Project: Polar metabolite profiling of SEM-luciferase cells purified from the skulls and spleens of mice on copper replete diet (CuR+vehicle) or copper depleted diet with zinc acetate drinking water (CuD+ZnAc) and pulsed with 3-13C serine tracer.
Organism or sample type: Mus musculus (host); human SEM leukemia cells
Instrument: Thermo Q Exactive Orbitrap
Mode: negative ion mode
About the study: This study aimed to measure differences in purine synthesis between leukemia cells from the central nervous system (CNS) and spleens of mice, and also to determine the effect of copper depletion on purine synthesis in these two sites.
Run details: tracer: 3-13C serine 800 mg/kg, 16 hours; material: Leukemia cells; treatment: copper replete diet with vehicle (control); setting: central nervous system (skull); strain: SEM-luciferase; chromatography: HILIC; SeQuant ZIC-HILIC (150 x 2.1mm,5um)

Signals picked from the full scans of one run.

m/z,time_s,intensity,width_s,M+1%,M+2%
347.044,449,1.9e6,21,-,-
290.089,450,2.4e6,11,-,-
189.089,450,1.6e6,16,-,-
285.026,450,7.5e5,41,-,-
328.062,450,6.6e5,23,-,-
130.957,450,5.3e5,15,-,-
144.007,451,3.7e6,36,-,-
326.066,451,1.7e6,11,-,-
145.034,451,1.1e6,15,-,-
215.033,452,2.5e6,37,-,-
253.057,452,8.3e5,11,-,-
178.033,452,7.2e5,15,-,-
166.015,452,5.0e5,10,-,-
219.052,454,3.4e6,30,-,-
144.966,454,2.5e6,7,-,-
86.001,454,7.7e5,19,-,-
196.986,455,3.5e6,25,-,-
345.028,455,2.0e6,15,-,-
166.028,455,1.4e6,15,-,-
131.035,455,8.4e5,8,-,-
193.979,455,4.0e5,10,-,-
247.047,456,2.7e6,25,-,-
175.015,456,2.2e6,19,-,-
178.976,456,1.3e6,22,-,-
198.983,456,1.2e6,13,-,-
329.033,457,2.3e6,15,-,-
70.946,457,1.5e6,22,-,-
140.984,457,8.4e5,16,-,-
307.032,457,7.8e5,21,-,-
100.012,457,6.6e5,30,-,-
335.027,457,6.2e5,6,-,-
331.046,458,9.6e5,25,-,-
168.025,458,7.7e5,9,-,-
344.032,458,7.6e5,10,-,-
214.013,458,5.9e5,25,-,-
166.039,459,1.9e6,15,-,-
142.973,459,6.7e5,13,-,-
130.051,460,2.6e6,32,-,-
391.034,460,1.7e6,23,-,-
162.840,460,1.6e6,22,-,-
133.015,460,1.1e6,71,-,-
175.010,460,9.5e5,8,-,-
222.992,460,9.2e5,21,-,-
200.025,460,8.7e5,8,-,-
91.717,460,8.4e5,21,-,-
162.843,460,7.5e5,8,-,-
187.026,460,7.3e5,16,-,-
112.988,462,4.6e6,19,-,-
229.997,462,3.2e6,22,-,-
278.999,462,3.1e6,24,-,-
201.022,462,2.3e6,14,-,-
72.943,462,1.9e6,22,-,-
154.028,462,1.2e6,10,-,-
217.036,462,1.1e6,17,-,-
217.030,462,1.0e6,27,-,-
362.994,462,1.0e6,16,-,-
278.003,462,8.7e5,25,-,-
156.025,462,8.6e5,7,-,-
245.008,462,7.5e5,27,-,-
306.078,462,7.3e5,11,-,-
140.976,462,6.8e5,13,-,-
353.038,462,5.9e5,9,-,-
174.963,463,2.5e6,11,-,-
124.988,463,2.3e6,26,-,-
201.018,463,1.2e6,19,-,-
305.053,463,1.1e6,16,-,-
439.150,463,1.0e6,17,-,-
155.035,463,9.9e5,14,-,-
237.062,463,9.5e5,21,-,-
193.024,463,7.8e5,27,-,-
168.037,463,7.4e5,15,-,-
275.055,463,5.9e5,32,-,-
159.030,463,5.5e5,9,-,-
269.015,463,4.2e5,16,-,-
175.036,464,3.5e6,11,-,-
123.062,464,2.2e6,9,-,-
161.036,464,1.8e6,34,-,-
313.034,464,1.2e6,9,-,-
409.100,464,1.1e6,39,-,-
74.940,464,1.1e6,16,-,-
131.036,464,1.0e6,6,-,-
163.074,464,1.0e6,26,-,-
123.009,464,3.9e5,17,-,-
383.049,465,1.8e6,29,-,-
391.090,465,1.6e6,13,-,-
395.065,465,1.6e6,13,-,-
275.042,465,1.6e6,21,-,-
74.025,465,1.5e6,11,-,-
396.972,465,1.5e6,22,-,-
276.988,465,1.4e6,10,-,-
160.842,465,1.3e6,29,-,-
178.033,465,1.1e6,13,-,-
244.024,465,1.0e6,34,-,-
578.951,465,7.0e5,16,-,-
397.089,465,6.7e5,10,-,-
137.025,465,5.3e5,19,-,-
367.070,465,5.1e5,9,-,-
350.032,465,4.8e5,13,-,-
228.010,466,2.2e6,24,-,-
113.025,466,2.2e6,9,-,-
177.041,466,1.0e6,16,-,-
230.998,466,9.4e5,9,-,-
179.020,466,8.8e5,42,-,-
399.097,466,8.4e5,10,-,-
549.176,466,8.3e5,9,-,-
311.063,467,4.3e6,10,-,-
357.069,467,3.7e6,10,-,-
183.007,467,3.0e6,37,-,-
665.125,467,3.0e6,14,-,-
588.177,467,1.7e6,13,47,-
125.025,467,1.7e6,13,-,-
379.070,467,1.5e6,17,-,-
235.047,467,1.4e6,21,-,-
233.067,467,1.3e6,13,-,-
263.042,467,1.1e6,9,-,-
387.080,467,1.0e6,7,-,-
143.036,467,6.2e5,23,-,-
118.999,467,5.6e5,16,-,-
153.020,467,5.1e5,26,-,-
291.073,467,4.7e5,14,-,-
309.065,468,3.4e6,14,16,-
337.060,468,2.3e6,16,-,-
215.057,468,1.4e6,17,-,-
185.004,468,1.1e6,29,-,-
199.806,468,1.1e6,49,-,-
254.079,468,5.9e5,15,-,-
136.863,468,5.0e5,17,-,-
368.090,470,2.5e6,9,-,-
364.058,470,2.1e6,16,-,-
422.145,470,1.7e6,8,-,-
152.996,470,1.5e6,31,-,-
141.981,470,1.2e6,14,-,-
366.058,470,8.4e5,17,-,-
122.025,470,6.0e5,22,-,-
272.945,470,4.3e5,7,-,-
335.081,470,3.6e5,14,-,-
353.055,471,4.0e6,15,-,-
350.063,471,1.3e6,17,-,-
666.127,471,1.1e6,15,-,-
472.065,471,9.0e5,8,-,-
308.068,471,8.7e5,14,-,-
173.046,471,7.4e5,15,-,-
245.959,471,6.0e5,15,-,-
448.125,471,5.6e5,6,-,-
402.015,472,2.7e6,11,-,-
432.130,472,2.0e6,11,-,-
563.951,472,1.9e6,18,29,-
331.556,472,1.7e6,10,-,-
383.065,472,1.3e6,14,-,-
223.000,472,9.7e5,8,-,-
313.062,472,6.7e5,19,-,-
336.064,472,5.9e5,18,-,-
422.041,472,5.6e5,8,-,-
199.992,472,5.2e5,10,-,-
333.048,472,5.1e5,9,-,-
256.950,472,4.9e5,10,-,-
247.956,472,4.1e5,11,-,-
665.152,472,3.4e5,11,-,-
363.057,472,3.2e5,6,-,-
200.021,472,3.2e5,10,-,-
82.770,472,3.1e5,8,-,-
279.054,472,3.1e5,9,-,-
291.970,473,3.2e6,10,-,-
293.967,473,1.6e6,9,-,-
218.031,473,1.3e6,22,-,-
312.173,473,9.8e5,25,-,-
116.036,473,7.9e5,16,-,-
181.992,473,5.3e5,13,-,-
100.012,473,4.2e5,13,-,-
275.094,473,4.0e5,10,-,-
727.048,473,4.0e5,9,-,-
140.988,473,3.7e5,8,-,-
254.952,473,3.4e5,7,-,-
132.031,474,4.2e5,14,-,-
369.029,474,4.0e5,8,-,-
333.079,475,3.2e6,26,-,-
171.007,475,2.5e6,14,-,-
663.155,475,2.1e6,14,36,-
318.097,475,2.1e6,13,-,-
138.986,475,1.6e6,18,-,-
448.021,475,1.4e6,13,-,-
430.011,475,1.4e6,11,-,-
165.002,475,1.3e6,11,-,-
121.012,475,1.2e6,13,-,-
512.993,475,9.0e5,7,-,-
281.472,475,7.2e5,11,-,-
249.062,475,6.3e5,17,-,-
139.023,475,5.7e5,11,-,-
92.048,475,5.1e5,10,-,-
295.068,475,4.4e5,11,-,-
320.966,475,4.3e5,8,-,-
144.031,475,3.8e5,16,-,-
157.037,475,3.6e5,9,-,-
339.059,476,4.0e6,22,-,-
334.077,476,3.3e6,24,-,-
138.015,476,2.3e6,10,-,-
137.007,476,1.5e6,11,-,-
232.984,476,1.4e6,16,-,-
506.098,476,8.7e5,16,31,-
603.161,476,8.4e5,9,-,-
